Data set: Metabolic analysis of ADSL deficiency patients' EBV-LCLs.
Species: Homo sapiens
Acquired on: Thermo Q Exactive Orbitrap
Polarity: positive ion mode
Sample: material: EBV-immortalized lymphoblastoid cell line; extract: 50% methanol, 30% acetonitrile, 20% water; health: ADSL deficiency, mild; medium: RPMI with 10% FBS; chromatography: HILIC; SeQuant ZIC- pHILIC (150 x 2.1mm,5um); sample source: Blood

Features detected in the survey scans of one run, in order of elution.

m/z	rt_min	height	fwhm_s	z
106.086	2.67	1.3e5	9	-
234.918	2.70	3.6e5	59	-
134.060	2.70	2.9e5	9	-
176.092	2.70	2.8e5	18	-
146.165	2.70	1.3e5	39	-
529.357	2.70	1.3e5	15	-
117.066	2.70	1.1e5	76	-
198.124	2.70	1.0e5	14	-
186.222	2.70	8.6e4	33	-
206.118	2.70	8.0e4	9	-
312.362	2.72	1.7e5	13	-
115.050	2.72	9.3e4	13	-
430.389	2.74	1.3e5	20	-
546.487	2.74	8.3e4	8	-
252.109	2.74	8.0e4	8	-
392.287	2.74	7.8e4	9	-
332.331	2.76	2.5e5	21	1
250.988	2.76	1.2e5	72	-
244.154	2.78	2.6e5	11	-
266.138	2.78	9.5e4	15	-
86.096	2.80	8.6e5	9	-
128.071	2.80	2.9e5	119	-
360.047	2.80	1.1e5	48	-
223.169	2.80	9.6e4	24	-
453.188	2.80	9.4e4	8	-
194.129	2.80	9.4e4	11	-
137.046	2.80	7.9e4	6	-
100.112	2.82	3.7e5	160	-
229.141	2.82	1.0e5	11	-
370.368	2.82	9.4e4	28	-
105.954	2.82	9.4e4	20	-
188.958	2.82	9.4e4	14	-
100.039	2.82	8.2e4	28	-
169.061	2.84	8.8e4	14	-
164.092	2.87	7.7e5	9	-
157.170	2.87	5.5e5	229	-
111.067	2.87	3.0e5	120	-
284.331	2.87	2.7e5	23	1
98.984	2.87	2.4e5	10	-
152.047	2.87	1.5e5	38	-
212.104	2.87	1.4e5	66	-
212.085	2.87	1.4e5	20	-
264.082	2.87	8.1e4	21	-
126.055	2.89	4.6e5	86	-
139.018	2.89	3.8e5	63	-
168.946	2.89	3.1e5	61	-
232.138	2.89	2.0e5	6	-
305.303	2.89	1.8e5	29	-
358.050	2.89	1.1e5	49	-
240.102	2.89	9.3e4	9	-
199.180	2.89	8.7e4	41	-
403.361	2.89	8.2e4	15	-
232.174	2.91	1.3e5	10	-
140.071	2.91	1.1e5	8	-
176.038	2.93	1.7e5	19	-
85.027	2.93	1.4e5	13	-
296.051	2.93	1.4e5	42	-
304.300	2.95	7.9e5	29	-
233.152	2.95	3.2e5	11	-
402.358	2.95	2.3e5	25	-
173.081	2.95	2.1e5	14	-
275.103	2.95	1.6e5	47	-
315.158	2.95	1.6e5	48	-
245.113	2.95	1.5e5	11	-
236.113	2.95	9.4e4	35	-
196.097	2.97	1.4e5	32	-
416.212	2.97	1.1e5	18	-
333.189	2.97	9.9e4	32	-
89.079	2.97	8.2e4	23	-
98.984	2.99	3.0e5	20	-
186.124	2.99	1.4e5	53	-
162.055	2.99	1.3e5	8	-
188.958	2.99	8.7e4	23	-
355.368	3.01	9.9e4	20	-
177.055	3.01	9.3e4	71	-
252.189	3.01	8.8e4	39	-
182.048	3.01	8.5e4	10	-
180.066	3.03	2.2e5	22	-
139.050	3.03	1.6e5	14	-
88.112	3.03	1.4e5	61	-
115.123	3.03	1.4e5	49	-
212.084	3.03	1.3e5	8	-
239.089	3.03	1.0e5	57	-
146.081	3.05	4.6e5	37	-
212.033	3.10	8.1e4	30	-
132.066	3.12	5.3e5	24	-
151.116	3.12	2.1e5	28	-
90.055	3.12	1.9e5	28	-
256.059	3.12	1.3e5	65	-
102.055	3.12	1.2e5	33	-
103.087	3.12	1.0e5	49	-
124.076	3.12	1.0e5	9	-
145.979	3.12	8.1e4	18	-
251.077	3.14	1.6e5	9	-
268.089	3.14	1.1e5	14	-
137.046	3.14	1.1e5	9	-
137.065	3.14	9.8e4	19	-
130.123	3.14	7.9e4	25	-
479.192	3.16	3.5e5	13	1
269.101	3.16	2.6e5	13	-
